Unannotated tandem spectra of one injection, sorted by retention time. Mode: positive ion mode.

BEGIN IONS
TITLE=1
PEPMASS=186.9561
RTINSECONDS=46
118.0664 100
163.1088 74
143.0792 71
146.0481 71
165.9625 66
118.9466 59
181.9465 50
170.0663 49
153.9577 41
113.9626 36
160.0705 36
END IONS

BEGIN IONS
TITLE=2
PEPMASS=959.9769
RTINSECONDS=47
563.9960 100
957.9836 87
454.9724 80
225.0981 72
664.0317 67
825.9342 56
484.8135 53
958.0515 51
513.9689 48
734.9275 48
283.1084 47
359.1488 45
335.8946 44
911.7379 44
707.0243 35
872.0168 35
649.7880 33
577.0241 31
306.1093 24
337.0752 24
921.7089 24
END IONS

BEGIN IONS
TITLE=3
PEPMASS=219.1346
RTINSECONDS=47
219.1355 100
176.1179 39
95.0874 25
95.0585 17
202.1495 16
201.1245 15
177.9881 15
173.1332 14
184.1027 13
206.9950 9
148.9873 9
194.9631 9
156.0753 7
130.1187 5
178.8936 3
END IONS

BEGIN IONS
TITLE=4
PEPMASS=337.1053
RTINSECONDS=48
337.1077 100
293.1382 14
275.1931 11
120.1178 10
335.2261 9
313.1514 7
END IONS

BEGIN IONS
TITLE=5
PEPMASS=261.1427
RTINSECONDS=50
243.1343 100
169.0048 73
243.2256 62
130.0468 59
225.1102 47
244.0391 45
243.0412 43
226.0842 39
END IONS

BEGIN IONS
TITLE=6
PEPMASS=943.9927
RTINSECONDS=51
391.9594 100
674.7750 58
705.9611 52
511.9770 48
417.1796 46
415.9009 38
442.1576 30
550.0149 26
492.7813 25
911.6863 24
526.0023 22
190.7829 19
END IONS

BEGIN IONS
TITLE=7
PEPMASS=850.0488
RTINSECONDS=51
807.9999 100
809.0044 21
850.0472 21
563.9612 14
675.9639 13
320.9160 9
175.9881 8
523.9506 6
647.0120 6
543.9545 6
236.9643 5
247.9230 5
808.8961 5
451.9533 5
655.9753 5
329.9313 4
240.9699 4
676.0167 4
END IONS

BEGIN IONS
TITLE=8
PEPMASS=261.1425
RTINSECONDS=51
244.1376 100
86.0911 53
206.1079 49
202.1559 48
243.1241 34
198.1187 33
199.1172 32
209.1411 25
END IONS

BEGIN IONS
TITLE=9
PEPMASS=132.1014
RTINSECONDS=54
132.0992 100
86.0955 62
113.9612 24
114.9629 22
122.0195 22
END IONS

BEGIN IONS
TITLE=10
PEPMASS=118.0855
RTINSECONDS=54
118.0861 100
99.9412 2
END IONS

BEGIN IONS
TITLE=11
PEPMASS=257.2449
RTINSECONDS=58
188.0389 100
177.1457 87
153.1197 85
255.0999 78
113.0997 76
217.0812 75
124.1190 71
111.9468 58
235.9458 49
END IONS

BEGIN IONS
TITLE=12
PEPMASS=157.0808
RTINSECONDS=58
157.0831 100
97.0287 16
106.9907 15
134.9860 14
138.0688 13
108.0955 6
END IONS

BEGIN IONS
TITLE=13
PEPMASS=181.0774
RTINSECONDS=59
159.9676 100
136.0746 35
113.9623 31
157.9715 26
158.0999 24
165.0556 20
138.0630 20
107.0465 19
139.9617 19
159.9093 7
END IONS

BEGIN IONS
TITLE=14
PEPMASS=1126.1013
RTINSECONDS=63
205.0961 100
188.0687 32
206.1007 14
922.0185 10
922.0799 5
678.9677 4
END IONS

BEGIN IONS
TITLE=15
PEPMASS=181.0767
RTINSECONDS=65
181.0731 100
108.0595 14
159.9631 10
165.0936 10
95.0477 10
130.9805 9
163.0629 9
157.9801 6
138.0652 5
93.0682 4
END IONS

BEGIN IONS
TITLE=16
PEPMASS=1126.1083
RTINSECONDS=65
205.0978 100
188.0719 32
922.0202 20
923.0526 11
206.1020 11
923.0191 9
189.0771 5
END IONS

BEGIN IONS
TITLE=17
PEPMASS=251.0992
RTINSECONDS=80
251.0954 100
195.9448 11
245.9621 11
END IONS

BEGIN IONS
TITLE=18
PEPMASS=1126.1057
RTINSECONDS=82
205.0966 100
188.0701 48
922.0091 31
206.1023 11
189.0737 6
923.0117 5
END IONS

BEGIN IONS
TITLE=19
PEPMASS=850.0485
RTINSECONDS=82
807.9993 100
850.0444 32
808.9956 21
675.9722 8
299.9326 8
543.9634 7
431.9457 6
279.0637 5
460.9930 5
655.9835 5
811.0195 5
320.9174 4
361.0314 4
695.9984 4
677.9837 4
228.9077 4
END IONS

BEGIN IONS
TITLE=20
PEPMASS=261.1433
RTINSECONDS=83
261.1397 100
132.1018 30
244.1201 15
211.0706 10
133.1056 7
169.0856 7
245.0730 7
192.9732 6
195.0316 6
201.1055 6
191.9964 5
245.1309 5
198.1024 3
END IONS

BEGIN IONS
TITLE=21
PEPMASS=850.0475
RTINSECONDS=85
807.9991 100
850.0462 43
809.0074 12
543.9697 9
320.9253 8
675.9880 8
245.9409 7
227.9072 6
411.9580 5
431.9518 5
391.9392 4
342.9132 4
END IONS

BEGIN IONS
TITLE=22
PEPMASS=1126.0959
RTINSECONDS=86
205.0965 100
188.0679 41
922.0034 20
189.0772 13
206.1049 12
923.0370 4
END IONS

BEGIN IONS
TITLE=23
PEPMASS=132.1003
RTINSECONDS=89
132.1033 100
113.9615 42
86.0950 26
114.0599 14
END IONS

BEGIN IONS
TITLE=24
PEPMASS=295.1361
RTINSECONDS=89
166.0888 100
120.0836 84
183.1101 83
259.1621 81
291.8854 71
293.2142 65
204.0953 56
277.1178 40
186.0916 34
END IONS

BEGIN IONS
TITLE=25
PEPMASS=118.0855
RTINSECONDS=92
118.0870 100
117.9573 29
118.4026 7
118.5019 6
118.4699 6
118.0443 4
118.3384 4
END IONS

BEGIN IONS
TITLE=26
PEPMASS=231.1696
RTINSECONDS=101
231.1665 100
109.0980 25
155.0729 25
188.9785 20
149.0953 20
115.9979 18
209.9501 16
212.9465 16
181.1279 12
107.8476 6
END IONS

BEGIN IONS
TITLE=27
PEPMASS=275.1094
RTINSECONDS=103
275.1063 100
117.0910 37
247.0259 32
187.0861 28
230.1548 28
231.0781 23
184.0738 22
258.2530 21
215.1357 20
137.0564 20
111.0788 19
END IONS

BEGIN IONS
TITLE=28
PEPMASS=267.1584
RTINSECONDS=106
267.1550 100
265.1378 56
248.0322 30
216.8859 27
131.0864 24
132.9859 22
209.0552 22
263.0210 22
233.2293 20
229.9464 19
209.1139 15
250.1073 15
225.0344 10
END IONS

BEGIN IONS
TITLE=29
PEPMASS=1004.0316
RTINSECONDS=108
943.9952 100
846.9987 24
945.0187 23
638.0375 12
407.9901 12
450.0446 12
988.8808 10
540.7667 9
943.8327 9
932.1389 5
337.1277 5
END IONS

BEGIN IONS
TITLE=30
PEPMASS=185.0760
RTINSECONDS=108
185.0760 100
183.1170 24
123.0841 23
139.1081 18
109.0964 17
84.9584 16
127.0916 16
144.0013 16
143.9592 15
156.0939 15
160.9665 15
105.0250 15
163.1134 14
181.1203 12
167.1031 12
115.9858 12
169.0768 12
117.9840 11
161.9675 11
139.0732 10
145.0409 7
END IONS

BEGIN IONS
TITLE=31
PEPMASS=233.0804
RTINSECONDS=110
233.0772 100
93.0662 25
217.1089 24
212.9464 23
194.9574 8
END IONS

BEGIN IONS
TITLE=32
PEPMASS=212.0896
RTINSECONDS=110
212.0865 100
149.0617 44
169.1112 21
83.0494 20
84.9578 17
95.0835 15
164.1470 14
189.0438 13
124.1112 8
END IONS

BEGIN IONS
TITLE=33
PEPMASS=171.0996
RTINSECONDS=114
171.1014 100
97.0658 28
148.9446 19
153.0885 19
107.0854 17
112.9885 15
155.1097 14
84.9608 11
150.0147 9
130.9982 8
END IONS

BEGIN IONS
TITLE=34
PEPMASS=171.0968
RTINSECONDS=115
171.0947 100
148.9838 11
149.9413 9
124.0864 8
130.0803 4
END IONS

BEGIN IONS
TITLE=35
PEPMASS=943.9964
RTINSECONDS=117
944.0065 100
378.1211 10
801.9770 10
520.9695 9
677.9570 9
383.1256 9
573.0716 9
583.0919 7
749.1266 7
651.9641 7
446.1661 7
657.0817 7
803.8401 7
322.9510 6
552.6810 6
644.0091 5
726.1817 5
672.0612 5
353.0349 3
421.7948 3
465.9521 3
497.2932 3
END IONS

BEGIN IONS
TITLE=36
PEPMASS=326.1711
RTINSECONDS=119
280.1589 100
281.1718 74
128.0704 47
162.0477 45
277.1162 35
112.0869 27
264.1796 26
221.0711 24
168.1068 23
212.0062 22
282.1828 20
240.1538 18
285.9619 17
192.0706 15
267.1673 11
304.0428 9
END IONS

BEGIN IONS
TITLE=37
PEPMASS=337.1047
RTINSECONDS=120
335.1998 100
223.0613 63
311.1737 60
223.0957 59
319.3059 54
175.1505 52
168.1080 49
320.1653 47
292.1163 42
335.1735 41
230.1274 22
225.1525 16
335.1384 9
END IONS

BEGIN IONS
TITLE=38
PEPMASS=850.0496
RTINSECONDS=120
808.0098 100
850.0495 33
809.0183 20
675.9884 20
807.9309 13
299.9270 10
431.9444 8
359.9379 8
451.9497 6
320.9109 5
228.0182 5
245.9292 5
317.9263 5
431.9031 5
655.9941 5
348.9438 5
436.9468 5
810.0272 5
459.9217 5
523.9396 5
676.9902 5
387.0565 4
END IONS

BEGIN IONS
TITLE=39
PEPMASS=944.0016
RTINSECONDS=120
944.0013 100
355.9961 14
671.1376 11
793.3002 9
516.0206 9
366.1346 8
668.2670 8
361.9784 8
596.0150 8
599.0222 8
680.0316 7
601.1207 7
558.1587 6
359.1043 5
291.0760 5
323.1465 5
560.2119 4
390.3799 4
477.1595 3
927.8109 3
760.1252 2
699.1664 2
END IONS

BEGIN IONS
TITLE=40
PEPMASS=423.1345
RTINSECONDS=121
291.0906 100
139.0417 49
292.0933 30
165.0566 27
234.0729 26
313.2025 21
169.0574 20
187.0732 19
123.0470 17
257.0631 17
225.1251 14
270.9885 14
241.0006 14
183.0586 13
88.0363 13
133.0496 12
204.9713 12
376.2325 12
405.1365 12
273.0751 11
183.0985 11
421.2704 11
END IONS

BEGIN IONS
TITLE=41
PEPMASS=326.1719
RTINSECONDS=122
280.1684 100
156.0766 48
285.3106 46
281.1677 36
285.1764 36
281.1463 34
163.1095 34
307.9952 32
184.1216 26
279.2336 25
209.1760 24
285.2876 23
265.2441 22
324.2514 22
271.1736 21
324.1542 17
323.8214 14
236.0970 10
END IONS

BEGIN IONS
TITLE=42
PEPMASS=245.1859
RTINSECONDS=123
245.1825 100
143.0658 12
95.0462 11
187.0936 10
226.1847 10
209.1400 8
205.0892 8
229.1527 7
86.0956 4
227.2478 4
END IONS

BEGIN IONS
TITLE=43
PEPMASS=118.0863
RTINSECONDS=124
118.0855 100
118.1272 12
END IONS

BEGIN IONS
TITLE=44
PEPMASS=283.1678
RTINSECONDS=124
225.2163 100
177.1075 74
150.1318 72
165.0556 68
191.1746 67
223.1382 67
225.1098 61
173.0953 60
239.1416 58
201.1170 57
244.2294 57
254.0955 57
197.0080 55
247.1536 55
121.1004 49
242.9649 49
249.1805 49
226.0261 39
261.2364 37
264.1271 36
221.0695 35
267.0206 27
END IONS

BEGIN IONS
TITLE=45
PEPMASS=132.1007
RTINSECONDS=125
86.0978 100
END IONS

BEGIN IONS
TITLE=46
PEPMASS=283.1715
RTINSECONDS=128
89.0630 100
281.1433 80
177.1132 57
225.1109 48
254.1323 45
189.1638 43
243.2483 40
240.1514 38
221.1579 37
237.1800 37
244.1299 35
191.0937 33
125.1023 32
147.1185 30
178.1078 30
239.1143 30
267.1712 29
139.1527 28
199.2036 28
239.1490 28
133.0833 26
242.9675 25
END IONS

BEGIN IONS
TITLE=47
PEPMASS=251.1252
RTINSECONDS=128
233.1421 100
154.0129 92
146.1176 70
123.9731 66
163.0126 61
199.0907 57
245.9543 56
120.0466 52
232.0807 48
127.0267 47
128.0594 47
131.0968 45
249.1033 11
END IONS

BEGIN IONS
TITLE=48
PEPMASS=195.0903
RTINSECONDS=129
195.0888 100
138.0648 17
139.0751 7
180.0801 7
134.1004 5
108.9535 5
END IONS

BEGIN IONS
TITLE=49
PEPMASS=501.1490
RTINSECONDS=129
137.0608 100
151.0305 61
181.0458 61
133.0818 57
444.0799 52
258.1045 51
296.1404 50
132.0649 47
175.0202 47
499.2023 46
249.0326 44
443.1076 44
271.0897 43
283.1346 43
453.1014 43
273.0298 42
338.1083 42
286.1122 41
233.0979 41
303.1557 41
471.1445 41
365.1084 40
END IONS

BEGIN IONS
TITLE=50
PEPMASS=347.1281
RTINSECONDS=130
185.0777 100
186.0770 13
170.0550 5
215.0947 5
153.0551 4
328.2002 4
END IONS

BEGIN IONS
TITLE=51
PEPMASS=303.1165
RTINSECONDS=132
137.0576 100
286.1522 25
175.1228 23
205.0230 22
156.0773 21
171.1170 19
188.0647 19
138.0589 18
280.8916 18
181.0662 18
267.2218 16
259.1136 16
301.1455 16
143.0936 15
192.9630 15
87.0412 15
213.0648 15
251.1613 14
285.1121 12
287.0562 12
219.1465 12
198.1776 8
END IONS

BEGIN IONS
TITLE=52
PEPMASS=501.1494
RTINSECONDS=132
279.1414 100
192.0393 96
176.0878 88
499.1313 76
241.0383 71
271.0993 70
277.0963 70
305.0985 70
369.0931 70
179.0579 66
193.0882 66
157.0977 64
229.0715 63
329.1907 59
285.1006 58
341.1444 58
338.1110 55
441.0491 53
411.1308 50
250.0654 45
367.0479 45
496.1723 43
END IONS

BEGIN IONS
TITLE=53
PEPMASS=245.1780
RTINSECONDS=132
86.0908 100
153.0823 31
182.0820 30
204.9271 30
87.0308 28
133.0919 27
215.1532 26
228.0498 25
154.9820 22
222.0925 22
242.9470 22
185.1154 22
229.0938 17
172.8463 17
210.1396 13
END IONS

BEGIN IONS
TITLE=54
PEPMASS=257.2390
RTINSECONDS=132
97.0661 100
89.0592 58
149.0608 49
164.1505 46
133.0730 44
179.1111 42
212.0204 42
126.1011 42
111.0794 39
199.0899 38
129.0523 34
198.0502 34
252.0396 27
197.0173 25
154.0590 21
239.1189 21
197.1143 20
252.1321 17
END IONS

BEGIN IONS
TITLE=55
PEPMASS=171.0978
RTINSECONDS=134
171.1004 100
150.0144 13
148.9741 11
114.0539 9
END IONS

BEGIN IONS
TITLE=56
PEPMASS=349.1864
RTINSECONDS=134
349.1899 100
185.0848 34
185.0507 5
258.1017 4
171.0672 4
327.1813 4
311.1645 3
311.1417 2
290.0626 2
170.0636 2
257.1031 2
186.0828 2
186.1359 2
226.1770 2
147.0691 2
295.2236 2
311.1182 2
296.2034 2
317.0320 2
323.1742 2
204.9810 2
273.1509 1
END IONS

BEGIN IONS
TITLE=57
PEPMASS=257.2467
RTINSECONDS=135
133.0633 100
137.0585 79
133.0979 66
159.1347 58
237.0163 56
89.0548 55
221.1107 48
130.0884 47
166.0775 36
223.1034 36
END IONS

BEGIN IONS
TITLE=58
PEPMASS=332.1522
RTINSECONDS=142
149.0605 100
116.0410 27
153.0180 20
190.1085 19
240.1228 15
281.1733 14
146.0450 14
243.1136 14
259.1314 14
312.2144 14
191.1162 13
233.1546 13
330.2758 13
124.1095 12
185.1624 11
159.0623 10
277.1417 10
296.3565 10
175.0754 10
197.1324 9
313.1055 8
330.2298 8
END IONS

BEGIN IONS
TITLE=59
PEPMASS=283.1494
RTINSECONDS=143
243.2338 100
139.0606 90
281.1480 90
281.1332 80
243.1449 79
263.2459 72
247.1039 70
259.0900 66
219.1789 64
205.2090 61
249.1460 60
265.1193 59
163.0744 57
243.1037 56
275.0719 54
183.1004 46
267.1428 46
216.1221 44
225.1220 44
265.1414 43
266.1530 37
149.1088 34
END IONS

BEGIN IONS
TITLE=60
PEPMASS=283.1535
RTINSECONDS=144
265.1488 100
223.1416 39
217.1193 37
223.0936 34
215.1335 30
267.1671 29
177.0531 29
242.0866 29
263.2154 28
162.0372 26
187.0549 25
187.1641 25
265.1212 25
243.2319 25
149.1302 25
196.0584 25
255.1820 25
159.0821 24
243.2046 24
254.1256 24
187.8588 23
215.0644 23
END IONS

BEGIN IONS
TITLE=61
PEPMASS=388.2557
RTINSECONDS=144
207.1435 100
371.2497 68
207.1217 65
189.1323 45
177.1126 33
372.2428 26
309.1301 23
303.0923 22
95.0866 21
189.1083 21
273.1550 20
218.9927 20
179.1436 19
219.1420 19
109.0310 18
169.1021 18
93.0650 18
225.1513 18
219.0825 17
146.0458 17
373.2122 16
371.1755 16
END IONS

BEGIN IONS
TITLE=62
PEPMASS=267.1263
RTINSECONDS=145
249.1095 100
267.1226 33
187.0743 29
151.1394 28
141.0722 28
265.1207 27
173.0025 27
265.1430 26
161.1239 21
242.1396 20
251.1690 20
131.0831 18
248.1446 18
135.0018 16
219.1102 16
95.0823 15
216.0751 13
250.1186 10
251.1154 10
115.0460 5
END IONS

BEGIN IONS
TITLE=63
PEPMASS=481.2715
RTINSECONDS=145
133.0530 100
315.1106 77
385.1340 69
283.1613 68
394.1053 60
176.1020 59
209.1169 56
98.0230 50
185.0655 50
221.0629 49
216.9717 47
243.1237 46
322.0484 45
259.0519 42
293.2000 42
278.0649 41
171.1545 39
283.1343 39
451.1878 39
252.1139 38
372.1920 38
237.0652 38
END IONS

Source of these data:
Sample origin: Homo sapiens
Acquired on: maXis
Preparation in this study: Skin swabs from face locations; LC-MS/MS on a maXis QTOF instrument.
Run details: time: end of washout, week 4; material: facial skin swab; treatment: no cleanser (washout, water only)
Data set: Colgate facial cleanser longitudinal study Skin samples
